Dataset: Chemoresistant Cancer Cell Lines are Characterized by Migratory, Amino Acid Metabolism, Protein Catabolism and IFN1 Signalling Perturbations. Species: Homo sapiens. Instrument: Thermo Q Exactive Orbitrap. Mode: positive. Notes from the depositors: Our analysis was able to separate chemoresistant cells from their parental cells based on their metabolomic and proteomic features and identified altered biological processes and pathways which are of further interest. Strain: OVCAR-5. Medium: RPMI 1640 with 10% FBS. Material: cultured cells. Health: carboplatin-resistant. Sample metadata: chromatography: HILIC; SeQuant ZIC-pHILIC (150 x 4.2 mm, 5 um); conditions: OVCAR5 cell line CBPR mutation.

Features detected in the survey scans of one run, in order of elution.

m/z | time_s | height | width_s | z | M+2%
476.7063 | 927 | 9.1e5 | 26 | - | -
544.6975 | 927 | 7.2e5 | 25 | - | -
596.6639 | 927 | 6.6e5 | 26 | - | -
620.6430 | 927 | 6.5e5 | 18 | - | -
518.6722 | 927 | 6.1e5 | 27 | - | -
468.6929 | 927 | 5.7e5 | 28 | - | -
594.6192 | 927 | 5.6e5 | 24 | - | -
482.7444 | 928 | 1.9e6 | 25 | - | -
550.6087 | 928 | 1.8e6 | 30 | - | -
564.7292 | 928 | 1.2e6 | 26 | - | -
342.8002 | 928 | 1.2e6 | 25 | - | -
604.5732 | 928 | 1.1e6 | 11 | - | -
538.7054 | 928 | 9.3e5 | 26 | - | -
768.6211 | 928 | 8.8e5 | 15 | - | -
502.7293 | 928 | 8.1e5 | 21 | - | -
596.6164 | 928 | 7.5e5 | 19 | - | -
135.0030 | 928 | 7.2e5 | 37 | - | -
470.7460 | 928 | 7.2e5 | 16 | - | -
716.5745 | 928 | 7.1e5 | 23 | - | -
798.5589 | 928 | 6.6e5 | 24 | - | -
908.5672 | 928 | 5.9e5 | 16 | - | -
718.5713 | 928 | 5.8e5 | 24 | - | -
648.6631 | 928 | 5.8e5 | 20 | - | -
354.7717 | 929 | 3.2e6 | 28 | - | -
414.7274 | 929 | 2.0e6 | 26 | - | -
418.7465 | 929 | 1.9e6 | 25 | - | -
540.7031 | 929 | 1.8e6 | 26 | - | -
606.5694 | 929 | 1.6e6 | 30 | - | -
568.7253 | 929 | 1.4e6 | 16 | - | -
516.6747 | 929 | 1.4e6 | 29 | - | -
542.7003 | 929 | 1.4e6 | 24 | - | -
624.6846 | 929 | 1.3e6 | 26 | - | -
470.6893 | 929 | 1.3e6 | 25 | - | -
426.7827 | 929 | 1.3e6 | 26 | - | -
598.6610 | 929 | 1.2e6 | 26 | - | -
626.6827 | 929 | 1.1e6 | 24 | - | -
416.7245 | 929 | 1.0e6 | 27 | - | -
552.6058 | 929 | 9.5e5 | 28 | - | -
634.5901 | 929 | 8.0e5 | 26 | - | -
300.8075 | 929 | 7.8e5 | 28 | - | -
622.6874 | 929 | 7.8e5 | 25 | - | -
538.6585 | 929 | 7.7e5 | 22 | - | -
462.7342 | 929 | 7.4e5 | 22 | - | -
482.6970 | 929 | 7.3e5 | 25 | - | -
824.5841 | 929 | 7.3e5 | 22 | - | -
526.7086 | 929 | 7.1e5 | 23 | - | -
660.6143 | 929 | 7.0e5 | 15 | - | -
666.5249 | 929 | 6.5e5 | 11 | - | -
576.6312 | 929 | 6.1e5 | 28 | - | -
828.5776 | 929 | 6.1e5 | 18 | - | -
622.6398 | 929 | 5.9e5 | 26 | - | -
770.6169 | 929 | 5.6e5 | 26 | - | -
420.7437 | 930 | 3.4e6 | 26 | - | -
298.8103 | 930 | 3.2e6 | 28 | - | -
240.8516 | 930 | 3.1e6 | 30 | - | -
356.7688 | 930 | 2.0e6 | 27 | - | -
566.7272 | 930 | 1.9e6 | 23 | - | -
338.8058 | 930 | 1.8e6 | 27 | - | -
410.7334 | 930 | 1.6e6 | 27 | - | -
506.7722 | 930 | 1.5e6 | 21 | - | -
468.7492 | 930 | 1.4e6 | 18 | - | -
684.6408 | 930 | 1.0e6 | 23 | - | -
574.6340 | 930 | 9.8e5 | 27 | - | -
536.6619 | 930 | 9.3e5 | 26 | - | -
460.7400 | 930 | 9.0e5 | 21 | - | -
646.6662 | 930 | 8.3e5 | 19 | - | -
800.5572 | 930 | 8.1e5 | 16 | - | -
630.5956 | 930 | 7.6e5 | 25 | - | -
690.5502 | 930 | 7.4e5 | 8 | - | -
287.9000 | 930 | 7.3e5 | 7 | - | -
90.0914 | 930 | 6.6e5 | 49 | - | -
744.5962 | 930 | 6.2e5 | 15 | - | -
714.5772 | 930 | 6.1e5 | 23 | - | -
412.7303 | 931 | 2.5e6 | 27 | - | -
422.7877 | 931 | 2.3e6 | 23 | - | -
422.7411 | 931 | 2.0e6 | 26 | - | -
280.8475 | 931 | 1.6e6 | 26 | - | -
282.8444 | 931 | 1.5e6 | 31 | - | -
484.7417 | 931 | 1.4e6 | 26 | - | -
480.6996 | 931 | 1.4e6 | 26 | - | -
480.7471 | 931 | 1.2e6 | 24 | - | -
658.6166 | 931 | 8.7e5 | 27 | - | -
452.8071 | 931 | 8.6e5 | 22 | - | -
448.7618 | 931 | 8.5e5 | 25 | - | -
794.6457 | 931 | 7.1e5 | 22 | - | -
610.5629 | 931 | 6.4e5 | 28 | - | -
343.8617 | 931 | 5.9e5 | 7 | - | -
706.6704 | 931 | 5.6e5 | 23 | - | -
169.9860 | 932 | 3.2e6 | 11 | - | -
360.7878 | 932 | 3.2e6 | 25 | - | -
424.7852 | 932 | 2.6e6 | 26 | - | -
446.7674 | 932 | 2.2e6 | 24 | - | -
592.7500 | 932 | 2.0e6 | 22 | - | -
402.7776 | 932 | 1.9e6 | 23 | - | -
478.7025 | 932 | 1.8e6 | 26 | - | -
590.7528 | 932 | 1.6e6 | 18 | - | -
792.6496 | 932 | 1.1e6 | 16 | - | -
510.7665 | 932 | 1.1e6 | 23 | - | -
227.9450 | 932 | 1.0e6 | 9 | - | -
850.6072 | 932 | 9.4e5 | 19 | - | -
708.6685 | 932 | 9.3e5 | 22 | - | -
404.7747 | 932 | 8.9e5 | 25 | - | -
424.7386 | 932 | 8.7e5 | 18 | - | -
826.5811 | 932 | 8.5e5 | 16 | - | -
285.9028 | 932 | 8.3e5 | 8 | - | -
936.5856 | 932 | 7.0e5 | 12 | - | -
506.7236 | 932 | 6.9e5 | 25 | - | -
562.6847 | 932 | 6.8e5 | 25 | - | -
816.6754 | 932 | 6.5e5 | 15 | - | -
590.7060 | 932 | 6.0e5 | 25 | - | -
344.8186 | 932 | 2.9e6 | 20 | - | -
306.8232 | 932 | 2.9e6 | 26 | - | -
450.8097 | 932 | 2.7e6 | 22 | - | -
126.0221 | 932 | 2.7e6 | 11 | - | -
386.8116 | 932 | 2.5e6 | 23 | - | -
148.0039 | 932 | 2.2e6 | 14 | - | -
364.8296 | 932 | 2.1e6 | 25 | - | -
508.7697 | 932 | 2.1e6 | 23 | - | -
650.7087 | 932 | 1.9e6 | 21 | - | -
444.7701 | 932 | 1.6e6 | 21 | - | -
530.7497 | 932 | 1.4e6 | 21 | - | -
400.7805 | 932 | 1.3e6 | 23 | - | -
734.6923 | 932 | 1.3e6 | 15 | - | -
876.6319 | 932 | 1.3e6 | 15 | - | -
652.7059 | 932 | 1.2e6 | 23 | - | -
648.7113 | 932 | 1.0e6 | 16 | - | -
710.6641 | 932 | 1.0e6 | 16 | - | -
466.7526 | 932 | 1.0e6 | 21 | - | -
878.6271 | 932 | 1.0e6 | 16 | - | -
346.8161 | 932 | 9.5e5 | 16 | - | -
736.6889 | 932 | 9.4e5 | 14 | - | -
528.7533 | 932 | 9.1e5 | 25 | - | -
588.7084 | 932 | 8.9e5 | 24 | - | -
672.6911 | 932 | 8.6e5 | 16 | - | -
368.8240 | 932 | 8.0e5 | 27 | - | -
962.6072 | 932 | 7.1e5 | 10 | - | -
960.6138 | 932 | 6.9e5 | 20 | - | -
934.5873 | 932 | 6.2e5 | 16 | - | -
670.6941 | 932 | 6.2e5 | 22 | - | -
696.7162 | 932 | 6.1e5 | 7 | - | -
988.6327 | 932 | 5.4e5 | 16 | - | -
408.7934 | 933 | 3.0e6 | 19 | - | -
362.7427 | 933 | 3.0e6 | 70 | 2 | -
448.8125 | 933 | 3.0e6 | 19 | - | -
342.8218 | 933 | 3.0e6 | 17 | - | -
390.8535 | 933 | 2.7e6 | 14 | - | -
410.7905 | 933 | 2.6e6 | 19 | - | -
306.8710 | 933 | 2.5e6 | 23 | - | -
388.8088 | 933 | 2.5e6 | 24 | - | -
532.7947 | 933 | 2.4e6 | 7 | - | -
616.7761 | 933 | 2.1e6 | 8 | - | -
534.7918 | 933 | 2.1e6 | 17 | - | -
392.8508 | 933 | 2.1e6 | 13 | - | -
472.7909 | 933 | 2.0e6 | 16 | - | -
676.7318 | 933 | 1.9e6 | 13 | - | -
308.8680 | 933 | 1.6e6 | 24 | - | -
760.7146 | 933 | 1.6e6 | 5 | - | -
818.6743 | 933 | 1.5e6 | 16 | - | -
556.7751 | 933 | 1.5e6 | 9 | - | -
248.8646 | 933 | 1.4e6 | 16 | - | -
844.6951 | 933 | 1.4e6 | 5 | - | -
594.7479 | 933 | 1.3e6 | 19 | - | -
902.6549 | 933 | 1.3e6 | 7 | - | -
614.7325 | 933 | 1.2e6 | 16 | - | -
674.7349 | 933 | 1.1e6 | 16 | - | -
450.7829 | 933 | 1.1e6 | 5 | - | -
926.6847 | 933 | 1.1e6 | 7 | - | -
698.7144 | 933 | 1.0e6 | 8 | - | -
842.6989 | 933 | 1.0e6 | 5 | - | -
620.7709 | 933 | 1.0e6 | 6 | - | -
986.6386 | 933 | 9.7e5 | 5 | - | -
164.9303 | 933 | 9.7e5 | 32 | - | -
412.7888 | 933 | 9.6e5 | 18 | - | -
758.7188 | 933 | 9.4e5 | 9 | - | -
678.7299 | 933 | 9.4e5 | 5 | - | -
904.6501 | 933 | 8.9e5 | 4 | - | -
762.7106 | 933 | 8.7e5 | 5 | - | -
612.7338 | 933 | 8.4e5 | 15 | - | -
532.7485 | 933 | 7.8e5 | 19 | - | -
536.7897 | 933 | 7.8e5 | 15 | - | -
820.6698 | 933 | 7.6e5 | 16 | - | -
616.7286 | 933 | 6.4e5 | 8 | - | -
732.6952 | 933 | 6.4e5 | 18 | - | -
846.6926 | 933 | 6.0e5 | 8 | - | -
782.6959 | 933 | 5.8e5 | 11 | - | -
558.7724 | 933 | 5.5e5 | 9 | - | -
496.8198 | 934 | 3.2e6 | 5 | - | -
412.8353 | 934 | 3.2e6 | 6 | - | -
476.8330 | 934 | 3.0e6 | 6 | - | -
580.8001 | 934 | 2.6e6 | 6 | - | -
399.1445 | 934 | 2.4e6 | 5 | - | -
392.8247 | 934 | 2.4e6 | 6 | - | -
618.7735 | 934 | 2.3e6 | 7 | - | -
560.8157 | 934 | 2.3e6 | 5 | - | -
414.8325 | 934 | 2.2e6 | 6 | - | -
470.7939 | 934 | 2.2e6 | 17 | - | -
248.9125 | 934 | 2.2e6 | 24 | - | -
498.8170 | 934 | 2.1e6 | 5 | - | -
786.7383 | 934 | 1.6e6 | 5 | - | -
700.7596 | 934 | 1.6e6 | 6 | - | -
